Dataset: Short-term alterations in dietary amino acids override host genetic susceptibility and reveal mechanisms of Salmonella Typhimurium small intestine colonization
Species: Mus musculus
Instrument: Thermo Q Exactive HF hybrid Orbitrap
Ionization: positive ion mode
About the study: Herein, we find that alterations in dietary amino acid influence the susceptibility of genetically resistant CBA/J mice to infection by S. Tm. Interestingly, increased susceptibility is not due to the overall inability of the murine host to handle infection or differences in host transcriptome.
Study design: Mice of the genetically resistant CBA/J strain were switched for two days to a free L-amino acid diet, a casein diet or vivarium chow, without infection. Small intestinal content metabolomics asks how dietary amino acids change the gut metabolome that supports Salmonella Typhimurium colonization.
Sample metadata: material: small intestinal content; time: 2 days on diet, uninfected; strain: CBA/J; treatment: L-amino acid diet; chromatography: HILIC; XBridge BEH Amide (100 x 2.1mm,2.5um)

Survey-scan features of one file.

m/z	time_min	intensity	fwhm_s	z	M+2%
218.1248	7.65	3.9e6	2	-	-
218.1249	7.66	4.3e6	3	-	-
266.1598	7.69	6.6e6	5	1	-
359.2400	7.76	4.1e6	5	1	-
252.1442	7.80	4.5e6	3	1	-
147.0765	7.80	4.9e6	1	-	-
130.0499	7.81	4.8e6	1	-	-
252.1442	7.81	4.3e6	3	-	-
148.0605	7.83	1.3e7	1	-	-
147.0765	7.83	3.1e7	1	1	-
130.0499	7.84	3.2e7	1	-	-
84.0448	7.84	1.1e7	1	-	-
166.0533	7.84	7.0e6	5	1	5
148.0604	7.85	7.3e7	1	-	-
147.0764	7.85	7.3e7	2	-	-
203.1026	7.86	7.5e6	4	1	-
148.0604	7.87	1.7e8	1	-	-
84.0448	7.87	2.5e7	1	-	-
130.0499	7.87	9.1e7	1	1	-
84.0448	7.87	2.8e7	1	-	-
102.0550	7.87	8.7e6	2	-	-
147.0764	7.88	8.0e7	3	1	-
84.0448	7.88	4.1e7	2	-	-
130.0499	7.89	1.1e8	2	-	-
147.0764	7.90	6.7e7	1	1	1
148.0604	7.90	2.8e8	2	1	1
130.0499	7.90	1.2e8	2	1	-
102.0550	7.90	1.3e7	4	1	-
84.0448	7.91	3.8e7	4	1	-
289.1504	7.91	4.0e6	5	1	-
148.0604	7.91	2.5e8	1	1	-
130.0499	7.92	8.9e7	2	1	-
244.1292	7.93	1.2e7	5	1	1
156.1496	7.93	4.9e6	5	1	-
106.0499	7.96	1.0e7	3	1	-
288.2029	7.97	7.7e6	5	1	-
229.1183	7.97	7.3e6	5	1	-
286.1396	7.98	4.6e6	5	-	-
266.1233	7.98	4.4e6	13	-	-
106.0499	7.99	9.9e6	3	-	-
218.1136	8.00	5.0e6	3	1	-
74.0964	8.00	4.2e6	13	-	-
258.1101	8.01	4.6e7	5	1	-
148.0604	8.01	1.9e7	2	-	-
148.0604	8.03	1.4e7	2	-	-
133.0607	8.03	6.5e6	2	-	-
133.0607	8.04	9.6e6	1	-	-
198.1237	8.05	2.3e7	4	1	-
112.0868	8.05	1.1e7	1	-	-
133.0608	8.06	1.2e7	2	1	-
95.0606	8.06	6.8e6	1	-	-
286.1396	8.07	5.9e6	8	-	-
133.0607	8.07	1.1e7	3	1	-
260.1968	8.08	4.8e6	4	1	-
112.0867	8.09	8.8e7	1	-	-
95.0606	8.11	4.3e7	2	-	-
95.0606	8.12	4.9e7	2	-	-
133.0606	8.12	4.5e6	2	-	-
112.0867	8.14	1.6e8	3	1	-
95.0606	8.14	5.1e7	1	1	-
74.0964	8.14	3.9e6	2	-	-
95.0606	8.14	5.0e7	2	1	-
112.0867	8.15	1.5e8	3	1	-
95.0606	8.17	4.8e7	3	1	-
113.0901	8.18	6.6e6	2	-	-
176.1030	8.19	4.4e6	2	-	-
112.0867	8.20	6.4e7	1	-	-
95.0606	8.21	1.6e7	2	-	-
176.1030	8.21	5.2e6	2	1	-
112.0868	8.23	2.7e7	2	-	-
162.0761	8.23	5.7e6	2	-	-
180.0867	8.23	4.0e6	2	-	-
255.1451	8.25	1.2e7	5	1	1
162.0761	8.25	1.2e7	1	-	-
361.1715	8.25	4.3e6	6	1	-
180.0867	8.26	1.5e7	1	-	-
144.0656	8.27	4.0e6	2	-	-
74.0964	8.27	3.9e6	14	-	-
229.1296	8.27	8.6e6	6	1	-
260.1969	8.27	4.1e6	4	1	-
179.1027	8.28	5.2e6	2	1	-
144.0656	8.30	6.0e6	2	-	-
162.0761	8.30	3.7e7	3	1	1
522.2028	8.30	6.5e6	5	1	5
202.0686	8.30	6.2e6	3	1	-
145.0496	8.30	4.5e6	2	1	-
180.0867	8.31	4.4e7	6	1	1
85.0288	8.31	5.3e6	5	-	-
278.1234	8.31	5.0e6	28	-	-
97.0286	8.31	4.0e6	5	1	-
145.0496	8.32	4.4e6	3	-	-
202.0686	8.33	5.8e6	2	-	-
288.2029	8.38	7.5e6	5	1	-
151.6256	8.40	1.5e7	1	-	-
151.6256	8.42	6.1e7	1	-	-
188.1758	8.43	1.5e7	6	1	-
151.6256	8.43	1.1e8	1	2	-
360.1498	8.45	2.3e7	4	1	3
302.2437	8.46	2.1e7	5	1	1
151.6256	8.47	1.5e8	2	2	-
